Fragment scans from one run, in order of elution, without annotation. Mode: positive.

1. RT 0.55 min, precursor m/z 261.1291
m_z: [261.1303, 242.1418, 197.1239, 192.9701, 170.9347, 151.0791, 145.0183, 143.0146, 140.0704, 131.0048, 129.0984, 112.0837, 110.0739, 102.0546]
intensity: [100, 8, 11, 9, 7, 8, 7, 7, 8, 8, 7, 8, 8, 7]

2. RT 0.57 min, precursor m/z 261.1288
m_z: [261.1260, 202.9523, 197.1361, 195.0854, 192.1122, 179.0780, 175.1154, 139.0887, 130.0826, 129.1006, 109.0752, 107.9837, 102.0546, 97.0726]
intensity: [100, 11, 17, 10, 10, 10, 10, 10, 10, 22, 11, 13, 11, 15]

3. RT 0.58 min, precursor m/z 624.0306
m_z: [624.0313, 622.0284, 558.0139, 540.0040, 477.9871, 475.9913, 455.9839, 415.9701, 393.9683]
intensity: [2, 100, 4, 11, 4, 3, 3, 2, 2]

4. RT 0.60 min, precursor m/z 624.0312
m_z: [622.0286, 558.0142, 540.0035, 477.9868, 475.9910, 455.9847, 393.9683]
intensity: [100, 4, 11, 5, 3, 2, 3]

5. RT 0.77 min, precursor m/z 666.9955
m_z: [647.0044, 623.0281, 622.0235, 603.4659, 602.0205, 541.0012, 540.0025, 539.2805, 500.0595, 477.0474, 431.0880, 393.9675, 343.0333, 221.0501]
intensity: [6, 22, 100, 8, 10, 8, 12, 7, 6, 6, 6, 9, 7, 7]

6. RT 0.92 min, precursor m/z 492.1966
m_z: [397.1228, 379.1115, 303.1371, 302.0518, 301.1402, 285.1263, 284.1367, 284.0390, 283.1328, 266.0275, 265.1202, 208.0642, 190.0535, 172.0433]
intensity: [35, 49, 57, 53, 32, 83, 14, 53, 49, 28, 36, 60, 100, 98]

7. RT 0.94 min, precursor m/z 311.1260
m_z: [299.1006, 234.0634, 216.0524, 206.0659, 204.0297, 198.0921, 198.0422, 188.0577, 186.0213, 170.0484, 159.0599, 152.0371, 139.0517, 114.0905]
intensity: [16, 37, 100, 20, 13, 21, 79, 50, 16, 39, 17, 39, 23, 16]

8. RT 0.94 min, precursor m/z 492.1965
m_z: [397.1223, 379.1133, 303.1364, 302.0501, 301.1432, 285.1265, 284.0401, 283.1318, 266.0284, 265.1192, 208.0634, 190.0543, 172.0433, 170.0476]
intensity: [49, 61, 72, 48, 26, 83, 51, 49, 32, 30, 54, 86, 100, 17]

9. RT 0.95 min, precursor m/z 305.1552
m_z: [305.1544, 301.1414, 199.1136, 190.1037, 188.0601, 170.0481, 160.0777, 153.0719, 152.0356, 151.0740, 142.0692, 133.0630, 114.0905, 96.0784]
intensity: [100, 7, 14, 7, 16, 12, 18, 7, 15, 53, 8, 10, 7, 7]

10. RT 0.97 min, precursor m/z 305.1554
m_z: [305.1553, 283.1330, 201.1032, 199.1110, 188.0608, 170.0475, 163.0240, 160.0794, 159.1077, 152.0370, 151.0741, 142.0703, 133.0645, 129.1006]
intensity: [100, 9, 9, 44, 11, 16, 8, 27, 8, 14, 76, 22, 11, 8]

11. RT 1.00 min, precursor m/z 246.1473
m_z: [206.0683, 199.1115, 188.0575, 171.0472, 170.0476, 160.0779, 152.0376, 151.0744, 142.0687, 141.0224, 136.0719, 133.0639, 114.0927, 96.0812]
intensity: [11, 8, 33, 6, 42, 22, 39, 52, 15, 6, 100, 8, 20, 9]

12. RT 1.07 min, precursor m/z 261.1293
m_z: [261.1290, 213.0383, 212.0994, 212.0357, 204.0143, 195.0106, 178.0634, 170.0860, 157.9601, 152.0384, 143.1192, 141.0520, 132.1037, 96.0804]
intensity: [100, 11, 12, 18, 12, 11, 13, 10, 10, 14, 11, 20, 11, 10]

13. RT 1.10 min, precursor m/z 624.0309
m_z: [624.0297, 622.0286, 558.0145, 540.0042, 477.9876, 475.9919, 455.9849, 413.9748, 393.9688]
intensity: [3, 100, 4, 12, 4, 3, 3, 2, 3]

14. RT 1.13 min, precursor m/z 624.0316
m_z: [624.0305, 622.0281, 558.0150, 540.0043, 477.9864, 475.9911, 455.9850, 413.9758, 393.9684]
intensity: [3, 100, 4, 13, 5, 3, 3, 2, 3]

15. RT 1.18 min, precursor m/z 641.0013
m_z: [622.0290, 603.0300, 602.0228, 456.9895, 451.3202, 430.2937, 429.9735, 428.9676, 335.9977, 267.9511, 241.1000, 183.1496, 152.0531, 137.0777]
intensity: [19, 27, 100, 18, 18, 18, 23, 19, 19, 19, 18, 18, 18, 20]

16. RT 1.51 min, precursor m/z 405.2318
m_z: [371.3192, 326.8099, 245.0907, 234.1414, 212.9105, 203.0841, 201.1219, 185.1604, 178.0049, 174.1294, 173.1265, 165.0096, 159.0921, 128.1025]
intensity: [13, 12, 28, 15, 12, 13, 34, 15, 14, 28, 100, 16, 24, 22]

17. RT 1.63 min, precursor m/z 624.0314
m_z: [624.0313, 622.0289, 558.0146, 540.0042, 477.9879, 475.9916, 455.9859, 413.9746, 393.9683]
intensity: [2, 100, 4, 12, 5, 3, 3, 2, 4]

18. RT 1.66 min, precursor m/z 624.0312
m_z: [624.0317, 622.0288, 558.0140, 540.0038, 477.9875, 475.9914, 455.9864, 393.9686]
intensity: [2, 100, 4, 11, 6, 3, 2, 3]

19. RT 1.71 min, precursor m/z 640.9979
m_z: [622.0399, 603.0174, 602.0203, 599.9413, 582.0168, 537.1451, 518.0031, 477.9781, 329.9545, 307.9932, 287.9406, 276.9835, 244.9826, 215.0010]
intensity: [11, 12, 100, 11, 23, 11, 12, 11, 11, 15, 11, 12, 11, 13]

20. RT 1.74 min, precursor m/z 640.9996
m_z: [622.0244, 604.0239, 603.0201, 602.0172, 562.0170, 538.0126, 519.9961, 501.9858, 497.9944, 455.9823, 445.2593, 415.9693, 287.9912, 280.9742]
intensity: [12, 13, 23, 100, 14, 13, 12, 12, 11, 23, 12, 16, 11, 12]

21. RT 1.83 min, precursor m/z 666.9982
m_z: [623.0261, 622.0257, 603.0408, 602.0139, 558.0311, 539.9994, 455.9783, 428.1254, 420.8806, 384.8581, 356.2121, 257.1837, 201.1171, 119.0308]
intensity: [10, 100, 10, 33, 11, 23, 11, 10, 10, 11, 11, 10, 11, 10]

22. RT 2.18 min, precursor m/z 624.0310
m_z: [624.0314, 622.0287, 558.0133, 540.0045, 477.9872, 475.9921, 455.9843, 393.9689]
intensity: [2, 100, 4, 10, 5, 3, 2, 3]

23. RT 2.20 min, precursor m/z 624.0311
m_z: [624.0300, 622.0282, 558.0136, 540.0037, 477.9872, 475.9916, 455.9848, 413.9745, 393.9686]
intensity: [3, 100, 4, 13, 5, 2, 3, 2, 3]

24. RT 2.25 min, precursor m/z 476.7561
m_z: [356.1457, 276.1535, 258.1429, 251.1480, 237.1328, 227.1018, 223.1527, 220.1081, 209.1385, 199.1069, 166.0586, 147.1115, 130.0854, 110.0703]
intensity: [33, 43, 67, 55, 90, 38, 48, 61, 54, 43, 100, 33, 32, 99]

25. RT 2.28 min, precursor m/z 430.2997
m_z: [355.2620, 319.2148, 317.2133, 282.1182, 270.1759, 242.1835, 224.1723, 202.0795, 197.1670, 189.1172, 187.1029, 183.1467, 169.0582, 129.1019]
intensity: [16, 15, 24, 14, 15, 31, 16, 14, 17, 12, 20, 13, 12, 100]

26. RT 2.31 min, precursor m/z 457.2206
m_z: [407.2088, 316.1562, 282.1159, 229.1169, 228.1294, 226.1515, 225.0978, 216.0945, 201.1216, 197.1015, 183.1115, 129.1043, 118.0833, 110.0719]
intensity: [27, 26, 45, 55, 26, 29, 100, 32, 53, 28, 81, 34, 27, 89]

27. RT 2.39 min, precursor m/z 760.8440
m_z: [612.3035, 479.2371, 444.2218, 431.1543, 414.1442, 413.1437, 408.2017, 343.1148, 342.1117, 298.1242, 241.0700, 240.1212, 213.0761, 169.0883]
intensity: [23, 16, 32, 23, 21, 59, 18, 24, 100, 20, 37, 49, 27, 30]

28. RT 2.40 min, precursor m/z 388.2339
m_z: [371.2097, 328.1939, 278.0613, 239.1330, 217.1449, 197.1152, 177.1024, 171.1036, 170.0468, 157.1231, 143.1100, 134.0838, 133.0790, 131.0729]
intensity: [32, 16, 19, 16, 21, 23, 62, 45, 15, 15, 57, 16, 100, 16]

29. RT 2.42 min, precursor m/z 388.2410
m_z: [371.2128, 327.1881, 283.1678, 196.1388, 195.0671, 185.1231, 177.1053, 171.1043, 157.1291, 147.1069, 143.1127, 133.0814, 130.0993, 110.0664]
intensity: [17, 12, 21, 14, 13, 24, 96, 16, 15, 21, 21, 100, 12, 12]

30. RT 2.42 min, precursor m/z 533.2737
m_z: [426.2249, 331.1468, 327.1561, 313.1391, 312.1837, 244.1200, 226.1096, 203.1322, 201.1169, 187.1014, 173.1219, 145.0550, 129.0956, 117.0609]
intensity: [26, 45, 28, 48, 23, 79, 29, 27, 78, 26, 100, 33, 19, 21]

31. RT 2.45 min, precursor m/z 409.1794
m_z: [409.1844, 407.1949, 267.1607, 255.1082, 239.1162, 227.1069, 212.0974, 197.1275, 164.1298, 159.0912, 152.8555, 143.1167, 129.1014, 114.0612]
intensity: [100, 27, 14, 14, 17, 15, 15, 16, 15, 23, 13, 24, 15, 13]

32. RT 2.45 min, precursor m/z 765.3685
m_z: [745.3830, 739.9586, 677.9709, 651.7991, 622.0337, 594.2991, 582.2961, 437.2299, 342.1320, 337.1949, 238.1259, 209.1006, 199.1196, 110.0699]
intensity: [35, 29, 28, 27, 31, 30, 24, 24, 25, 40, 24, 37, 26, 100]

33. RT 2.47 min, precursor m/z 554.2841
m_z: [319.1655, 318.1642, 221.1073, 199.1055, 193.0953, 185.1258, 171.1125, 157.1317, 148.0598, 136.0753, 129.1006, 120.0792, 115.0833, 110.0724]
intensity: [34, 70, 34, 73, 29, 41, 56, 100, 46, 38, 59, 30, 32, 34]

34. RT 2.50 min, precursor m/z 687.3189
m_z: [622.2931, 557.2470, 521.7318, 493.2489, 436.2272, 365.1908, 337.1966, 261.1422, 201.0857, 185.1270, 157.1322, 148.0593, 136.0757, 102.0532]
intensity: [65, 36, 40, 29, 46, 49, 33, 95, 46, 31, 43, 100, 46, 40]

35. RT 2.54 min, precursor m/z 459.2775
m_z: [343.1621, 284.1704, 282.9000, 187.1456, 187.1105, 177.1115, 173.1254, 166.0643, 156.1068, 140.0672, 133.0854, 129.1010, 120.0793, 110.0698]
intensity: [13, 12, 11, 12, 12, 38, 14, 12, 11, 20, 100, 17, 16, 21]

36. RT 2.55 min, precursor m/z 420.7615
m_z: [397.2063, 369.2123, 307.6761, 300.1530, 284.1219, 256.1252, 218.1481, 199.1787, 187.0696, 155.0800, 147.1113, 130.0859, 129.1019, 127.0850]
intensity: [21, 19, 24, 23, 100, 22, 33, 50, 20, 79, 19, 21, 15, 29]

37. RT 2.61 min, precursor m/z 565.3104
m_z: [244.1264, 223.1534, 215.1369, 213.0845, 201.1235, 177.1107, 171.1095, 169.0953, 133.0848, 130.1008, 129.0996, 120.0827, 110.0701, 102.0551]
intensity: [43, 35, 59, 45, 33, 33, 41, 48, 100, 32, 91, 33, 33, 39]

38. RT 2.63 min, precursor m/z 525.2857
m_z: [525.2880, 374.1590, 281.1310, 254.1120, 229.0022, 227.0987, 203.1027, 197.1224, 187.1100, 181.0972, 166.0863, 155.1136, 129.1007, 120.0808]
intensity: [100, 14, 29, 14, 14, 14, 15, 18, 14, 16, 14, 16, 22, 36]

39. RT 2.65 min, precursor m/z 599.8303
m_z: [441.2405, 354.1975, 344.1855, 323.2027, 294.1775, 284.1537, 233.1460, 227.1700, 217.0772, 215.1340, 197.1264, 171.1084, 129.0988, 120.0782]
intensity: [100, 39, 48, 36, 45, 38, 82, 34, 73, 36, 35, 39, 57, 37]

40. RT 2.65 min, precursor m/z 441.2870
m_z: [313.1837, 299.1644, 284.1929, 281.1568, 244.1618, 242.1457, 226.1522, 200.0980, 182.0887, 171.1113, 147.1090, 143.1151, 131.1164, 129.0994]
intensity: [26, 70, 27, 20, 100, 28, 21, 29, 20, 38, 21, 39, 26, 22]

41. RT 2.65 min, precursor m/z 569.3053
m_z: [569.3035, 312.1469, 255.1137, 254.1499, 245.1047, 235.0856, 233.0421, 229.1543, 186.1179, 185.1597, 169.1273, 147.1109, 136.0714, 110.0688]
intensity: [100, 7, 8, 7, 10, 9, 8, 8, 11, 7, 12, 12, 7, 12]

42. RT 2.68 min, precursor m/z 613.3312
m_z: [613.3316, 387.2171, 325.1618, 313.1536, 298.1740, 280.1592, 237.1184, 235.1115, 203.1353, 201.1175, 197.1028, 187.0661, 185.0901, 167.0794]
intensity: [100, 10, 9, 8, 8, 10, 9, 7, 13, 7, 7, 8, 9, 17]

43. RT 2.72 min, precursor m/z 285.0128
m_z: [184.0677, 158.0014, 157.0084, 156.0063, 132.0093, 130.0122, 109.0442, 108.0414, 93.0503, 92.0466]
intensity: [2, 4, 6, 89, 4, 16, 7, 100, 2, 14]

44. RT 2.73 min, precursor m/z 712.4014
m_z: [623.3547, 488.2432, 487.2437, 486.2401, 398.1983, 397.1948, 369.2011, 300.1457, 285.1172, 284.1145, 256.1198, 203.1316, 199.1734, 155.0761]
intensity: [6, 6, 24, 100, 9, 47, 16, 9, 11, 71, 9, 8, 7, 17]

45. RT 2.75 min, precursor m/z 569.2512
m_z: [287.0077, 286.0121, 285.0109, 237.1143, 235.1101, 158.0012, 157.0078, 156.0059, 136.0703, 110.0671, 108.0406]
intensity: [18, 8, 73, 6, 2, 2, 7, 100, 3, 4, 8]

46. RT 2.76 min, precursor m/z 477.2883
m_z: [468.2285, 397.1924, 369.2029, 331.2210, 285.1159, 284.1129, 256.1194, 228.1714, 227.1668, 218.1412, 199.1730, 155.0755, 147.1073, 127.0815]
intensity: [18, 32, 16, 25, 13, 81, 22, 18, 59, 18, 100, 37, 20, 14]

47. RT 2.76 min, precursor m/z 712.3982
m_z: [487.2408, 486.2897, 486.2376, 397.1947, 385.2282, 371.1752, 369.2011, 301.1437, 300.1440, 285.1124, 284.1146, 199.1700, 156.0048, 155.0748]
intensity: [47, 13, 98, 46, 12, 12, 15, 12, 15, 17, 100, 14, 14, 34]

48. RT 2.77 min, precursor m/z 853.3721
m_z: [853.3716, 648.2906, 639.2875, 599.2763, 590.2556, 446.1854, 265.1078, 237.1143, 235.1105, 228.1273, 207.1181, 136.0691, 120.0749, 110.0668]
intensity: [41, 18, 21, 21, 21, 22, 79, 100, 47, 23, 28, 20, 25, 28]

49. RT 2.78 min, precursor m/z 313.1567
m_z: [311.1763, 284.9904, 255.1168, 235.0374, 225.0956, 205.0367, 183.0574, 182.0808, 181.0790, 147.1121, 133.0595, 123.0760, 114.0967, 109.0281]
intensity: [13, 21, 14, 19, 13, 100, 38, 18, 69, 21, 14, 20, 23, 14]

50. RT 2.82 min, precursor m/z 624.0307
m_z: [624.0308, 622.0282, 558.0140, 540.0038, 477.9865, 475.9908, 455.9842, 393.9677]
intensity: [3, 100, 4, 12, 5, 3, 2, 4]

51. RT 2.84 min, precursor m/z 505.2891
m_z: [444.2224, 347.2207, 279.1176, 261.0728, 243.1175, 221.1379, 177.1074, 175.0935, 166.0914, 163.0421, 144.0752, 133.0840, 124.0799, 110.0697]
intensity: [41, 28, 29, 50, 44, 81, 76, 37, 43, 40, 90, 100, 47, 55]

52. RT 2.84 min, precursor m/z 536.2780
m_z: [536.2854, 513.2661, 279.1170, 251.1195, 248.1593, 233.0676, 221.1340, 206.0969, 177.1087, 166.0894, 144.0746, 133.0847, 130.0870, 120.0789]
intensity: [67, 48, 45, 100, 43, 50, 43, 75, 95, 83, 40, 86, 39, 55]

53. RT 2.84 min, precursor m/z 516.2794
m_z: [516.2801, 463.2553, 343.1679, 212.1078, 199.1788, 188.0707, 177.1094, 155.0975, 144.0755, 134.0898, 133.0844, 130.0667, 124.0803, 102.0664]
intensity: [100, 8, 12, 8, 8, 12, 18, 20, 9, 9, 38, 8, 14, 34]

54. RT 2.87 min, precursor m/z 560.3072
m_z: [560.3062, 557.8041, 557.2919, 330.1645, 188.1001, 177.1103, 166.0882, 155.0986, 146.0934, 144.0757, 133.0853, 131.0687, 124.0796, 102.0664]
intensity: [100, 6, 4, 3, 5, 16, 5, 6, 6, 3, 40, 9, 10, 12]

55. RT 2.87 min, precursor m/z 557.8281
m_z: [327.1414, 251.1209, 221.1414, 199.1234, 197.0735, 177.1113, 166.0867, 159.0965, 155.0981, 146.0911, 133.0853, 131.0694, 124.0799, 102.0674]
intensity: [16, 18, 14, 15, 16, 53, 17, 15, 19, 13, 100, 14, 24, 49]

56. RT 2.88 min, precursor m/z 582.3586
m_z: [580.3276, 579.8215, 221.1427, 177.1132, 166.0913, 155.1000, 146.0945, 144.0782, 134.0887, 133.0872, 131.0733, 124.0817, 113.0613, 102.0690]
intensity: [12, 16, 11, 69, 24, 25, 21, 12, 10, 100, 10, 30, 10, 31]

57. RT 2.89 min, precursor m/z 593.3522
m_z: [523.2734, 331.1726, 221.1393, 188.1056, 187.1437, 184.0725, 178.1180, 177.1141, 166.0914, 155.1006, 144.0777, 133.0871, 124.0826, 102.0694]
intensity: [17, 11, 18, 15, 11, 12, 12, 86, 15, 13, 44, 100, 11, 23]

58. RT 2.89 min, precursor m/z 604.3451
m_z: [604.3434, 221.1396, 178.1195, 177.1142, 168.1083, 166.0886, 155.1002, 146.0953, 144.0780, 134.0890, 133.0877, 131.0727, 124.0828, 102.0685]
intensity: [100, 4, 4, 28, 4, 4, 13, 10, 7, 4, 56, 6, 10, 18]

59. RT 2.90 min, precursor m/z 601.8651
m_z: [387.2122, 221.1412, 188.1055, 177.1143, 168.1082, 166.0921, 155.0993, 146.0954, 144.0770, 134.0927, 133.0875, 131.0714, 124.0806, 102.0691]
intensity: [9, 21, 9, 65, 14, 17, 13, 18, 20, 10, 100, 13, 36, 27]

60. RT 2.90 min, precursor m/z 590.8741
m_z: [589.3225, 261.1593, 221.1399, 201.1256, 183.1512, 177.1131, 166.0900, 159.0664, 155.0978, 144.0773, 133.0866, 129.1077, 123.0458, 102.0669]
intensity: [21, 35, 19, 24, 20, 55, 20, 20, 32, 87, 100, 29, 26, 26]

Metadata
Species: Homo sapiens
Acquired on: maXis
Sample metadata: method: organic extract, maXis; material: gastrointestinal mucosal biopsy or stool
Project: Human dataset
Repository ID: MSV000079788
